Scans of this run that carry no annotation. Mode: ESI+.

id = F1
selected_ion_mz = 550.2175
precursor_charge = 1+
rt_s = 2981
# m/e | INTENSITY
224.989 | 53
239.202 | 79
240.247 | 46
240.938 | 51
355.762 | 58
356.907 | 189
384.796 | 999
426.813 | 610
468.800 | 406
510.949 | 176

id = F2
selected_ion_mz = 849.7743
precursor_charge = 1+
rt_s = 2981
# m/e | INTENSITY
94.974 | 199
184.075 | 230
549.401 | 192
550.554 | 562
551.509 | 218
552.463 | 401
575.416 | 262
576.570 | 999
578.561 | 351
604.426 | 249

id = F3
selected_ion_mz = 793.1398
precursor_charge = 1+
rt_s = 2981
# m/e | INTENSITY
80.991 | 376
111.107 | 361
121.887 | 565
426.658 | 319
493.429 | 497
504.136 | 446
549.971 | 999
612.923 | 288
775.326 | 304
776.528 | 411

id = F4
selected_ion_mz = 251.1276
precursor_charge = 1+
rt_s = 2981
# m/e | INTENSITY
56.960 | 117
59.008 | 999
95.057 | 111
99.011 | 215
120.112 | 117
149.015 | 269
177.122 | 52
191.186 | 61
233.036 | 102
251.126 | 398

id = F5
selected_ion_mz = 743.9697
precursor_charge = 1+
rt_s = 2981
# m/e | INTENSITY
412.762 | 445
427.722 | 276
469.721 | 441
496.776 | 691
497.159 | 278
511.977 | 999
538.663 | 510
539.050 | 627
620.843 | 498
621.214 | 490

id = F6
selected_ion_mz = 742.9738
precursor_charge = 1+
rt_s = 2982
# m/e | INTENSITY
184.007 | 350
427.000 | 198
453.894 | 332
468.878 | 353
495.653 | 263
510.745 | 426
511.110 | 221
524.758 | 236
537.891 | 999
619.915 | 955

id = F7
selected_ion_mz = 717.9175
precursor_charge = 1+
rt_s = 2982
# m/e | INTENSITY
183.978 | 400
428.495 | 366
470.944 | 536
484.718 | 413
485.876 | 476
495.826 | 421
512.903 | 440
523.804 | 999
565.894 | 448
580.957 | 505

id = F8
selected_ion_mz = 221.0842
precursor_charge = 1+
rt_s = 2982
# m/e | INTENSITY
44.932 | 30
73.024 | 97
74.903 | 50
90.990 | 215
92.994 | 90
106.970 | 31
121.056 | 41
149.050 | 999
177.004 | 72
195.202 | 35

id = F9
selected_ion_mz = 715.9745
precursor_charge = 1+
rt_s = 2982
# m/e | INTENSITY
356.783 | 422
384.794 | 878
399.787 | 327
426.799 | 999
468.763 | 847
511.000 | 968
514.796 | 549
542.952 | 395
579.002 | 481
606.031 | 477

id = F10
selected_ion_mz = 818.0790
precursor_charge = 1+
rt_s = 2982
# m/e | INTENSITY
183.976 | 318
384.872 | 999
400.747 | 362
468.963 | 525
511.082 | 365
525.888 | 428
538.020 | 305
552.836 | 625
579.916 | 332
757.781 | 427

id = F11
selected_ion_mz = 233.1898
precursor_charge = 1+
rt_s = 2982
# m/e | INTENSITY
57.040 | 999
58.979 | 467
107.114 | 258
121.029 | 241
173.037 | 179
177.006 | 321
178.001 | 323
191.101 | 379
205.178 | 207
215.185 | 417

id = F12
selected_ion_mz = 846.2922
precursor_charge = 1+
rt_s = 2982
# m/e | INTENSITY
149.027 | 192
221.017 | 628
225.091 | 350
239.038 | 999
286.232 | 449
295.166 | 631
298.938 | 587
299.239 | 216
368.892 | 375
369.248 | 266

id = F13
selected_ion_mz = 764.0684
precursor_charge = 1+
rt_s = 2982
# m/e | INTENSITY
74.018 | 466
284.704 | 999
335.331 | 622
346.055 | 529
538.925 | 497
582.209 | 472
621.083 | 869
624.472 | 481
643.171 | 565
746.921 | 713

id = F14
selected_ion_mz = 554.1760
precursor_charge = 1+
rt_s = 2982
# m/e | INTENSITY
223.098 | 173
355.186 | 112
357.823 | 160
384.712 | 188
385.782 | 999
426.791 | 105
427.717 | 287
428.090 | 290
469.905 | 388
512.011 | 225

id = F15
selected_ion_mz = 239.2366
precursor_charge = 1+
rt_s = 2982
# m/e | INTENSITY
56.943 | 270
68.994 | 220
73.025 | 446
89.049 | 356
90.991 | 670
95.112 | 134
102.081 | 712
105.036 | 367
109.069 | 137
221.125 | 999

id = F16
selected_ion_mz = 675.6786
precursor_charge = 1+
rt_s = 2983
# m/e | INTENSITY
184.021 | 543
355.851 | 363
369.405 | 999
383.662 | 438
425.759 | 745
467.783 | 708
509.977 | 861
525.011 | 586
551.901 | 581
552.216 | 354

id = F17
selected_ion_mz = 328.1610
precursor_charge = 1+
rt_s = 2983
# m/e | INTENSITY
56.967 | 94
73.061 | 58
91.013 | 49
98.915 | 146
221.133 | 702
225.015 | 275
226.870 | 130
238.273 | 44
239.053 | 999
243.866 | 40

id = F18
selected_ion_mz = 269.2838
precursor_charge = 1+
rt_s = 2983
# m/e | INTENSITY
54.993 | 335
57.016 | 67
69.036 | 39
83.033 | 34
99.092 | 999

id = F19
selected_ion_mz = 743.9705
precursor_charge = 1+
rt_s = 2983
# m/e | INTENSITY
428.729 | 420
455.905 | 550
497.853 | 460
512.746 | 620
513.182 | 317
526.791 | 378
539.634 | 475
539.971 | 999
621.739 | 550
622.091 | 675

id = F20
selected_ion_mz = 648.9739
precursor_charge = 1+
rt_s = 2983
# m/e | INTENSITY
356.742 | 437
398.748 | 347
413.864 | 315
440.787 | 616
456.101 | 490
465.118 | 585
482.840 | 744
506.866 | 460
525.031 | 278
548.839 | 999

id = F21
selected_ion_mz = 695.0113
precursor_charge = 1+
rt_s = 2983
# m/e | INTENSITY
149.064 | 204
167.079 | 259
221.248 | 674
225.053 | 944
239.048 | 999
295.203 | 825
299.040 | 820
369.003 | 304
528.932 | 285
555.995 | 400

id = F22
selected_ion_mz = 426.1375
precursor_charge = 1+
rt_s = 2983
# m/e | INTENSITY
101.019 | 200
101.965 | 74
142.181 | 67
155.149 | 71
228.921 | 566
270.985 | 218
348.908 | 78
355.746 | 999
383.651 | 271
384.145 | 89

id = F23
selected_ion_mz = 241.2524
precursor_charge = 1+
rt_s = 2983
# m/e | INTENSITY
54.974 | 569
57.001 | 999
69.030 | 566
83.071 | 440
85.003 | 356
94.981 | 358
102.056 | 594
105.093 | 391
185.010 | 577
223.196 | 377

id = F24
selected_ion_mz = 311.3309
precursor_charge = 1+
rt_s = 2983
# m/e | INTENSITY
57.007 | 117
68.971 | 70
72.998 | 178
83.109 | 65
85.083 | 59
91.064 | 194
221.083 | 942
225.004 | 420
226.848 | 57
239.102 | 999

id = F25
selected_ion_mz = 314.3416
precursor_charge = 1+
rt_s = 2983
# m/e | INTENSITY
54.962 | 663
56.944 | 49
79.076 | 61
81.073 | 426
91.055 | 999
91.940 | 552
99.023 | 104
149.033 | 443
149.993 | 323
225.064 | 772

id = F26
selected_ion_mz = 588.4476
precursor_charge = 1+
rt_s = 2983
# m/e | INTENSITY
88.089 | 999
246.115 | 87
311.343 | 120
385.065 | 83
425.403 | 83
426.139 | 95
467.895 | 103
516.852 | 113
560.457 | 81
570.545 | 87

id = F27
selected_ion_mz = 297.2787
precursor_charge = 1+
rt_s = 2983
# m/e | INTENSITY
54.903 | 353
56.985 | 316
69.027 | 164
72.972 | 203
81.026 | 236
91.067 | 231
225.022 | 300
226.998 | 999
228.860 | 176
283.046 | 210

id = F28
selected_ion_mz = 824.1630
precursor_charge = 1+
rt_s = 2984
# m/e | INTENSITY
184.238 | 366
233.010 | 239
427.364 | 186
525.814 | 290
552.184 | 311
552.641 | 188
553.061 | 999
585.063 | 625
641.510 | 202
761.786 | 205

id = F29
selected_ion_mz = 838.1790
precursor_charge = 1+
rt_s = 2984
# m/e | INTENSITY
102.122 | 999
184.082 | 639
469.997 | 135
525.645 | 132
526.243 | 133
553.097 | 348
553.996 | 182
586.054 | 229
599.070 | 135
700.954 | 138

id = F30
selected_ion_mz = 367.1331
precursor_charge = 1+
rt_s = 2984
# m/e | INTENSITY
56.960 | 44
58.942 | 110
84.899 | 45
87.027 | 74
88.055 | 61
101.093 | 999
192.876 | 41
197.034 | 241
198.161 | 272
311.110 | 51

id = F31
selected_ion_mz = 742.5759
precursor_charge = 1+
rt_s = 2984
# m/e | INTENSITY
184.095 | 999
185.026 | 59
413.737 | 86
455.775 | 107
458.453 | 65
497.953 | 59
512.961 | 128
539.824 | 160
603.335 | 107
603.646 | 112

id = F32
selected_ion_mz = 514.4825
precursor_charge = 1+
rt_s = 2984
# m/e | INTENSITY
88.059 | 999
89.003 | 147
357.955 | 53
385.681 | 63
421.106 | 43

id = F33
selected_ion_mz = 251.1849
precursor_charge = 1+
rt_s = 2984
# m/e | INTENSITY
56.988 | 669
58.956 | 993
100.989 | 339
121.110 | 213
149.007 | 226
150.012 | 294
196.085 | 453
224.027 | 360
234.255 | 265
235.188 | 999

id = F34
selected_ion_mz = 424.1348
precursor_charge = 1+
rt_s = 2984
# m/e | INTENSITY
56.954 | 111
89.046 | 98
97.056 | 62
98.982 | 999
102.078 | 88
133.124 | 92
352.129 | 61
352.754 | 58
353.875 | 428
407.408 | 61

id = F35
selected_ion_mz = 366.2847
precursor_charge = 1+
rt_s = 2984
# m/e | INTENSITY
54.957 | 190
59.080 | 238
83.103 | 127
88.084 | 999
89.086 | 211
102.046 | 149
123.154 | 133
142.082 | 200
162.896 | 168
349.237 | 137

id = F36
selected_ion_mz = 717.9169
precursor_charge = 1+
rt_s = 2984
# m/e | INTENSITY
88.008 | 999
95.049 | 135
428.859 | 155
455.734 | 138
471.978 | 168
487.852 | 165
525.757 | 252
540.675 | 203
567.864 | 158
568.223 | 158

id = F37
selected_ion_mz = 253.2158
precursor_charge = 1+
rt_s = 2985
# m/e | INTENSITY
56.974 | 784
81.047 | 353
96.991 | 333
98.949 | 999
108.963 | 294
123.061 | 424
141.001 | 911
179.112 | 471
197.004 | 421
228.960 | 975

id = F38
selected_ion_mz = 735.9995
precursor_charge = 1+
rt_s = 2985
# m/e | INTENSITY
73.996 | 412
88.005 | 351
184.143 | 297
383.761 | 282
425.785 | 310
467.793 | 439
510.007 | 349
523.874 | 334
551.914 | 999
584.049 | 490

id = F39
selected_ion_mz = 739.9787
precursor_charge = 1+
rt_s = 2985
# m/e | INTENSITY
184.060 | 610
358.873 | 188
409.694 | 352
451.753 | 480
452.106 | 287
508.747 | 807
522.983 | 369
536.013 | 999
617.951 | 714
699.057 | 214

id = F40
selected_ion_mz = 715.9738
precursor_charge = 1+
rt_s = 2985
# m/e | INTENSITY
384.771 | 455
385.683 | 333
400.780 | 369
427.796 | 533
469.802 | 646
484.909 | 416
511.901 | 999
543.807 | 317
579.877 | 528
607.016 | 545

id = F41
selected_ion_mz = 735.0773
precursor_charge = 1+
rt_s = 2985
# m/e | INTENSITY
88.041 | 310
184.128 | 664
382.912 | 271
465.778 | 330
483.886 | 487
484.712 | 303
523.813 | 787
550.929 | 999
583.012 | 304
656.841 | 355

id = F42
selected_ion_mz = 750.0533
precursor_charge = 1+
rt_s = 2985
# m/e | INTENSITY
88.114 | 999
102.093 | 231
454.702 | 32
621.073 | 73

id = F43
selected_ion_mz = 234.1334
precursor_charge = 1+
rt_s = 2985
# m/e | INTENSITY
44.912 | 281
55.024 | 139
89.028 | 150
98.938 | 124
111.022 | 708
129.057 | 124
146.968 | 120
155.124 | 793
173.063 | 936
217.091 | 999

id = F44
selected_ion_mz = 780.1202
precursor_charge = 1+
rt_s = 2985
# m/e | INTENSITY
88.051 | 999
146.947 | 184
183.997 | 736
508.881 | 187
546.822 | 183
550.949 | 559
582.827 | 264
583.254 | 161
597.478 | 286
721.578 | 236

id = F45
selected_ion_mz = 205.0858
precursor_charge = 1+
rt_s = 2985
# m/e | INTENSITY
88.120 | 467
105.072 | 459
122.079 | 633
132.999 | 648
134.974 | 563
148.956 | 999
150.008 | 975
159.980 | 699
177.935 | 875
188.060 | 936

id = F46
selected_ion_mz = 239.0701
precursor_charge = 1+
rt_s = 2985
# m/e | INTENSITY
56.975 | 335
72.918 | 431
81.030 | 183
89.080 | 526
91.025 | 741
95.072 | 194
102.033 | 789
105.119 | 403
109.129 | 197
221.019 | 999

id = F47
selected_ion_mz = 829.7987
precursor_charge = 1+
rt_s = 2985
# m/e | INTENSITY
85.019 | 56
85.968 | 45
109.136 | 34
184.096 | 294
225.131 | 52
299.314 | 54
324.333 | 33
523.516 | 348
570.570 | 999
646.538 | 39

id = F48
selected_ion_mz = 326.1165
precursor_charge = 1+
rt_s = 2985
# m/e | INTENSITY
58.900 | 238
70.898 | 63
88.083 | 111
89.099 | 51
121.163 | 33
209.970 | 30
241.929 | 999
266.003 | 45
284.034 | 44

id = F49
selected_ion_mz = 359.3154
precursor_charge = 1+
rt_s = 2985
# m/e | INTENSITY
54.893 | 100
56.997 | 63
81.038 | 65
95.003 | 42
97.038 | 39
98.989 | 999
100.014 | 357
269.062 | 72
270.146 | 164
341.212 | 76

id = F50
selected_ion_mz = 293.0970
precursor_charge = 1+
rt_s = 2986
# m/e | INTENSITY
56.980 | 170
59.020 | 164
101.072 | 999
123.031 | 683
131.131 | 92
149.048 | 307
197.058 | 118
219.213 | 84
250.779 | 91
275.136 | 122

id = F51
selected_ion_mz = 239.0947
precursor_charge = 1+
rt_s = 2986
# m/e | INTENSITY
44.900 | 322
56.984 | 544
72.992 | 432
74.058 | 404
89.051 | 281
90.987 | 436
92.103 | 403
101.974 | 291
180.212 | 303
222.040 | 999

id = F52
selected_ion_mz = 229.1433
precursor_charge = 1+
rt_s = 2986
# m/e | INTENSITY
54.924 | 99
68.928 | 114
83.111 | 70
88.034 | 91
95.023 | 48
100.083 | 999
105.055 | 63
114.063 | 110
115.066 | 80
151.006 | 53

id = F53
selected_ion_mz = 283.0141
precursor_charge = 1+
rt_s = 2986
# m/e | INTENSITY
54.963 | 104
88.102 | 348
142.091 | 999

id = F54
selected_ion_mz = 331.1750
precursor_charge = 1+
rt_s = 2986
# m/e | INTENSITY
56.970 | 105
90.963 | 113
91.982 | 101
95.090 | 198
96.948 | 85
98.994 | 999
108.016 | 118
120.936 | 90
228.893 | 94
270.904 | 126

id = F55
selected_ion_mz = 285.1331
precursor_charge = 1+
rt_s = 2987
# m/e | INTENSITY
54.973 | 390
56.925 | 752
69.015 | 631
88.031 | 691
99.012 | 906
142.078 | 854
143.106 | 623
144.100 | 999
160.947 | 398
269.022 | 571

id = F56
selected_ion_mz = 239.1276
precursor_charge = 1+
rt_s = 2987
# m/e | INTENSITY
44.964 | 565
56.957 | 279
72.972 | 457
80.993 | 200
89.088 | 536
90.994 | 782
105.024 | 441
109.059 | 186
133.008 | 179
221.037 | 999

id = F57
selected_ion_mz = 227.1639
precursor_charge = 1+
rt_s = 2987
# m/e | INTENSITY
54.950 | 999
57.024 | 32
72.999 | 220
83.083 | 490

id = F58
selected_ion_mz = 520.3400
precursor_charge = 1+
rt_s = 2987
# m/e | INTENSITY
86.077 | 51
88.121 | 190
102.118 | 999
167.080 | 40
184.099 | 527
264.244 | 53
298.918 | 65
299.944 | 45
345.812 | 38
502.218 | 108

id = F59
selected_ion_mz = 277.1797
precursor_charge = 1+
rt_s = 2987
# m/e | INTENSITY
57.021 | 722
57.970 | 178
162.004 | 224
167.009 | 159
176.059 | 233
194.036 | 202
217.974 | 235
222.241 | 267
236.159 | 999
261.206 | 179

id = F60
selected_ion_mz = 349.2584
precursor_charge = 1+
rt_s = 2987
# m/e | INTENSITY
95.030 | 43
102.087 | 999
121.069 | 51
123.088 | 51
146.939 | 273
149.003 | 169
212.801 | 49
228.948 | 84
260.946 | 80
331.034 | 69

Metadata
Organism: Homo sapiens
Acquired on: Orbitrap Eclipse
Sample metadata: material: plasma (NIST SRM 1950 reference material); method: MS/MS in quadrupole linear ion trap
Project: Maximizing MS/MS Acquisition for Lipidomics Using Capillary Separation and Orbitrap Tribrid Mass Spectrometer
